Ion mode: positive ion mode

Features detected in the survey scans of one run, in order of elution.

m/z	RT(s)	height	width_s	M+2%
468.448	897	1.9e1	4	-
466.434	897	1.7e1	3	-
527.241	897	1.6e1	5	-
543.188	897	1.6e1	6	-
730.582	897	1.1e1	3	-
522.491	898	2.8e1	3	-
592.581	898	2.5e1	19	-
467.276	898	1.8e1	6	-
596.616	898	1.8e1	7	-
103.958	898	1.3e1	8	-
684.656	898	9.0e0	6	-
536.525	898	2.4e1	8	-
642.474	898	1.8e1	10	-
284.913	899	4.9e1	18	-
650.658	899	2.1e1	16	-
688.668	899	1.6e1	6	-
483.291	899	1.0e1	6	-
338.345	899	9.1e0	6	-
568.587	899	2.7e1	5	-
286.910	899	2.6e1	10	-
586.528	899	1.7e1	3	-
591.573	899	1.4e1	9	-
516.453	899	1.3e1	9	-
484.487	899	1.3e1	8	-
648.444	899	9.1e0	4	-
728.697	899	9.1e0	5	-
548.522	900	2.3e1	5	-
576.554	900	2.3e1	5	-
137.967	900	1.1e1	3	-
215.126	900	9.6e0	4	-
496.489	900	2.9e1	12	-
506.481	900	2.6e1	8	-
574.538	900	2.3e1	11	-
602.572	900	2.0e1	6	-
603.411	900	2.0e1	4	-
639.665	900	1.4e1	6	-
541.549	900	1.1e1	5	-
141.957	901	3.3e1	4	-
588.544	901	3.2e1	4	-
117.961	901	2.6e1	4	-
510.496	901	2.4e1	7	-
594.599	901	2.4e1	6	-
647.428	901	2.3e1	9	-
530.477	901	1.5e1	2	-
172.992	901	1.1e1	8	-
454.437	901	1.1e1	3	-
592.588	901	3.1e1	6	-
636.637	901	2.8e1	4	-
598.442	901	1.8e1	5	-
494.466	901	1.7e1	4	-
480.448	901	1.7e1	4	-
619.600	901	1.5e1	7	-
258.910	901	1.4e1	3	-
313.901	901	1.4e1	6	-
558.497	901	1.3e1	2	-
183.966	901	1.3e1	3	-
569.573	901	1.1e1	3	-
534.499	902	2.7e1	10	-
526.532	902	2.5e1	4	-
647.441	902	2.1e1	4	-
662.648	902	1.9e1	6	-
678.676	902	1.5e1	7	-
584.615	902	1.1e1	7	-
338.337	902	8.4e0	5	-
532.488	902	2.0e1	13	-
586.547	902	1.3e1	3	-
103.959	902	1.2e1	5	-
779.530	902	1.2e1	4	-
631.611	902	1.1e1	7	-
506.473	903	2.5e1	11	-
603.397	903	2.1e1	3	-
666.677	903	1.3e1	5	-
495.485	903	1.3e1	3	-
670.612	903	1.3e1	5	-
566.566	903	3.2e1	12	-
658.637	903	2.0e1	6	-
156.993	903	2.0e1	3	-
630.596	903	1.9e1	5	-
672.646	903	1.3e1	5	-
927.243	903	1.3e1	17	-
124.967	903	1.2e1	3	-
112.976	903	9.4e0	6	-
671.629	903	9.1e0	4	-
548.513	904	3.1e1	6	-
582.608	904	2.8e1	4	-
522.502	904	2.6e1	6	-
167.986	904	1.6e1	3	-
492.454	904	1.5e1	3	-
223.989	904	4.3e1	25	-
546.503	904	2.2e1	8	-
662.668	904	2.0e1	7	-
158.974	904	1.9e1	6	-
125.972	904	1.6e1	5	-
485.285	904	1.3e1	3	-
715.195	904	1.2e1	6	-
147.957	904	1.0e1	4	-
564.557	905	3.1e1	5	-
559.371	905	2.7e1	5	-
674.662	905	1.7e1	4	-
518.459	905	1.6e1	8	-
229.139	905	1.2e1	8	-
618.594	905	3.2e1	8	-
598.454	905	2.6e1	8	-
635.624	905	1.7e1	4	-
571.494	905	1.2e1	3	-
580.586	906	3.1e1	5	-
506.258	906	2.2e1	8	-
244.888	906	2.1e1	7	-
112.117	906	1.1e1	5	-
714.680	906	9.1e0	4	-
284.910	906	4.1e1	4	-
524.508	906	3.6e1	4	-
564.541	906	3.0e1	3	-
540.553	906	2.2e1	4	-
241.888	906	2.1e1	7	-
563.540	906	2.0e1	11	-
595.606	906	1.6e1	8	-
527.239	906	1.3e1	6	-
311.260	906	1.3e1	3	-
102.505	906	1.0e1	7	-
578.559	907	3.2e1	15	-
608.613	907	3.0e1	15	-
207.021	907	1.9e1	3	-
113.516	907	1.8e1	7	-
182.195	907	1.0e1	5	-
686.503	907	1.0e1	5	-
186.151	907	9.7e0	5	-
142.992	907	4.9e1	23	-
576.552	907	3.1e1	3	-
552.552	907	3.1e1	5	-
644.612	907	1.6e1	2	-
647.626	907	1.5e1	9	-
535.500	907	1.5e1	10	-
670.618	907	1.3e1	6	-
273.168	907	1.3e1	5	-
583.604	907	1.2e1	6	-
110.018	908	3.3e1	38	-
574.529	908	2.7e1	7	-
113.966	908	2.1e1	11	-
652.657	908	2.1e1	4	-
512.518	908	2.0e1	12	-
559.383	908	3.5e1	6	-
522.494	908	3.2e1	7	-
508.484	908	3.1e1	16	-
138.981	908	3.0e1	17	-
632.604	908	3.0e1	5	-
554.560	908	2.5e1	9	-
658.620	908	1.8e1	5	-
614.563	908	1.8e1	7	-
480.445	908	1.8e1	6	-
586.539	908	1.7e1	4	-
556.479	908	1.1e1	10	-
541.208	909	4.4e1	5	-
566.562	909	3.7e1	8	-
520.490	909	2.8e1	4	-
554.431	909	2.7e1	8	-
494.466	909	2.3e1	4	-
518.467	909	2.0e1	3	-
529.252	909	1.9e1	8	-
660.638	909	1.9e1	4	-
649.647	909	1.7e1	7	-
102.509	909	1.6e1	13	-
487.354	909	9.1e0	4	-
589.556	909	1.5e1	5	-
504.454	909	1.3e1	11	-
603.574	909	1.2e1	6	-
604.430	909	9.1e0	3	-
592.578	910	3.5e1	5	-
117.963	910	3.0e1	27	-
101.011	910	2.9e1	3	-
617.578	910	1.7e1	6	-
679.684	910	1.5e1	7	-
185.998	910	1.4e1	5	-
672.634	910	1.4e1	3	-
605.595	910	1.3e1	4	-
539.535	910	2.0e1	8	-
678.690	910	1.9e1	10	-
111.466	910	1.6e1	5	-
551.533	910	1.6e1	3	-
111.331	910	1.0e1	6	-
131.530	910	1.0e1	9	-
245.879	911	4.6e1	6	-
505.256	911	3.9e1	9	-
660.654	911	2.8e1	5	-
765.530	911	2.2e1	4	-
565.555	911	1.9e1	6	-
492.457	911	1.7e1	9	-
454.800	911	1.4e1	4	-
537.535	911	1.4e1	5	-
639.160	911	1.0e1	5	-
580.570	911	3.8e1	7	-
644.620	911	2.6e1	3	-
582.598	911	2.5e1	6	-
688.682	911	1.4e1	8	-
483.478	911	1.4e1	3	-
456.461	911	1.3e1	3	-
247.883	911	1.2e1	4	-
146.979	912	2.4e1	7	-
494.455	912	2.2e1	3	-
113.518	912	2.1e1	14	-
286.913	912	2.0e1	4	-
455.274	912	1.2e1	6	-
520.484	912	4.3e1	9	-
576.543	912	3.7e1	5	-
534.508	912	3.2e1	6	-
624.642	912	2.8e1	4	-
636.637	912	2.8e1	4	-
498.496	912	2.4e1	14	-
482.467	912	2.3e1	5	-
102.127	912	1.6e1	7	-
484.489	913	1.8e1	5	-
158.988	913	1.6e1	5	-
111.969	913	1.4e1	7	-
542.560	913	1.3e1	4	-
647.452	913	9.1e0	5	-
101.507	913	4.6e1	37	-
622.623	913	3.5e1	15	-
588.542	913	2.7e1	9	-
563.533	913	2.1e1	6	-
532.487	913	2.0e1	8	-
470.481	913	1.4e1	12	-
704.696	913	1.4e1	3	-
584.618	913	1.1e1	4	-
555.574	913	1.1e1	4	-
284.917	914	3.9e1	3	-
560.519	914	3.3e1	9	-
510.400	914	2.7e1	7	-
537.516	914	2.7e1	12	-
660.638	914	2.4e1	5	-
579.565	914	1.9e1	5	-
535.509	914	1.9e1	8	-
124.963	914	1.7e1	7	-
651.662	914	1.7e1	4	-
183.966	914	1.4e1	9	-
668.610	914	1.4e1	16	-
636.645	914	3.6e1	3	-
508.276	914	3.1e1	7	-
101.009	915	4.1e1	27	-
604.591	915	4.0e1	5	-
100.961	915	3.1e1	6	-
574.542	915	2.6e1	5	-
598.492	915	2.0e1	5	-
635.624	915	2.0e1	6	-
125.974	915	1.6e1	14	-
112.965	915	1.4e1	6	-
137.967	915	1.3e1	10	-
512.519	915	3.3e1	14	-
554.563	915	3.3e1	7	-
662.649	915	3.1e1	8	-
623.632	915	2.3e1	5	-
511.498	915	1.6e1	6	-
258.905	915	1.1e1	5	-
551.540	916	2.8e1	9	-
664.668	916	2.7e1	10	-
609.613	916	2.6e1	10	-
595.601	916	2.1e1	4	-
715.206	916	1.7e1	6	-
101.967	916	1.6e1	16	-
302.903	916	1.6e1	4	-
500.523	916	1.2e1	6	-
630.596	916	2.6e1	4	-
628.581	916	2.3e1	5	-
637.642	916	2.1e1	4	-
633.620	916	1.8e1	3	-
441.296	916	1.3e1	5	-
170.097	916	1.0e1	9	-
138.978	917	3.2e1	3	-
575.550	917	1.8e1	5	-
286.908	917	1.7e1	4	-
714.671	917	1.4e1	6	-
470.465	917	1.4e1	3	-
245.884	917	4.6e1	14	-
313.277	917	4.4e1	5	-
522.501	917	3.9e1	11	-
146.983	917	2.9e1	13	-
602.566	917	2.7e1	12	-
633.449	917	2.6e1	5	-
688.673	917	2.6e1	3	-
581.585	917	2.3e1	5	-
466.372	917	2.3e1	4	-
525.521	917	1.7e1	5	-
675.668	917	1.5e1	8	-
301.148	917	1.4e1	6	-
224.989	917	1.1e1	7	-
453.788	918	4.8e1	10	-
604.583	918	3.5e1	15	-
527.545	918	1.5e1	3	-
661.653	918	1.4e1	8	-
572.517	918	2.3e1	6	-
649.654	918	2.0e1	9	-
244.887	918	2.0e1	7	-
597.602	918	1.7e1	5	-
514.533	918	1.5e1	8	-
226.950	918	9.1e0	7	-
622.621	919	4.8e1	4	-
100.958	919	3.0e1	24	-
577.554	919	2.7e1	6	-
632.618	919	2.5e1	6	-
575.538	919	2.2e1	6	-
509.490	919	1.7e1	6	-
541.548	919	1.7e1	5	-
598.618	919	1.7e1	6	-
124.964	919	1.6e1	5	-
684.637	919	1.3e1	3	-
144.986	919	5.1e1	6	-
606.584	919	3.6e1	6	-
472.338	919	2.4e1	4	-
542.558	919	2.1e1	4	-
670.635	919	1.8e1	4	-
692.681	919	1.7e1	3	-
718.722	919	1.4e1	3	-
522.505	920	4.8e1	6	-
592.580	920	4.7e1	11	-
524.519	920	4.3e1	15	-
510.503	920	4.1e1	20	-
616.585	920	2.9e1	6	-
113.964	920	2.2e1	10	-
559.501	920	1.9e1	8	-
615.566	920	1.6e1	4	-
589.429	920	1.6e1	6	-
559.130	920	4.8e1	4	-
540.542	920	4.2e1	10	-
568.579	920	3.7e1	18	-
138.982	920	3.0e1	12	-
560.126	920	2.6e1	4	-
591.572	920	2.5e1	5	-
539.539	920	2.5e1	12	-
614.559	920	2.4e1	7	-
637.654	920	1.8e1	4	-
702.689	920	1.7e1	6	-
679.687	920	1.3e1	4	-
697.642	920	1.1e1	3	-
165.994	921	4.8e1	12	-
620.614	921	4.6e1	14	-
496.487	921	3.2e1	14	-
560.512	921	3.2e1	7	-
619.600	921	2.3e1	6	-
563.531	921	2.2e1	3	-
582.222	921	1.5e1	3	-
504.455	921	1.3e1	6	-
967.553	921	1.2e1	7	-
149.027	921	9.1e0	8	-
564.548	921	5.0e1	8	-
660.642	921	3.2e1	17	-
617.575	921	2.1e1	4	-
103.960	921	1.8e1	22	-
612.552	921	1.6e1	10	-
102.129	921	1.2e1	10	-
111.702	921	1.1e1	6	-
453.779	922	3.9e1	10	-
114.016	922	3.3e1	31	-
537.531	922	2.4e1	4	-
156.993	922	2.4e1	18	-
593.272	922	2.2e1	5	-
690.690	922	2.1e1	9	-
480.457	922	2.0e1	10	-
642.590	922	1.9e1	4	-
603.566	922	1.6e1	10	-
124.969	922	1.3e1	4	-
728.714	922	1.0e1	5	-
552.547	922	5.0e1	17	-
610.623	922	3.4e1	3	-
658.630	922	2.4e1	9	-
450.385	922	1.8e1	6	-
241.888	922	1.8e1	3	-
185.119	922	1.0e1	7	-
634.628	923	4.7e1	23	-
693.625	923	2.3e1	6	-
523.506	923	2.1e1	3	-
726.685	923	1.1e1	4	-
512.513	923	3.4e1	4	-
650.660	923	3.1e1	3	-
651.660	923	2.5e1	5	-
591.553	923	2.4e1	4	-
535.503	923	2.2e1	4	-
556.587	923	1.9e1	6	-
527.537	923	1.6e1	6	-
513.530	923	1.4e1	7	-
509.286	923	1.3e1	3	-
100.961	924	2.6e1	4	-
572.531	924	2.6e1	5	-
569.593	924	1.9e1	5	-
645.604	924	1.9e1	5	-
575.545	924	1.5e1	3	-
585.504	924	1.1e1	3	-
505.457	924	1.1e1	7	-
606.594	924	4.5e1	12	-
534.504	924	3.7e1	8	-
384.285	924	2.4e1	7	-
704.712	924	1.8e1	4	-
544.497	924	1.5e1	4	-
596.614	925	3.7e1	17	-
577.560	925	3.0e1	4	-
484.495	925	2.8e1	5	-
633.624	925	2.4e1	5	-
666.684	925	2.3e1	5	-
647.632	925	1.6e1	5	-
573.513	925	1.4e1	4	-
636.643	925	4.1e1	7	-
604.591	925	3.8e1	6	-
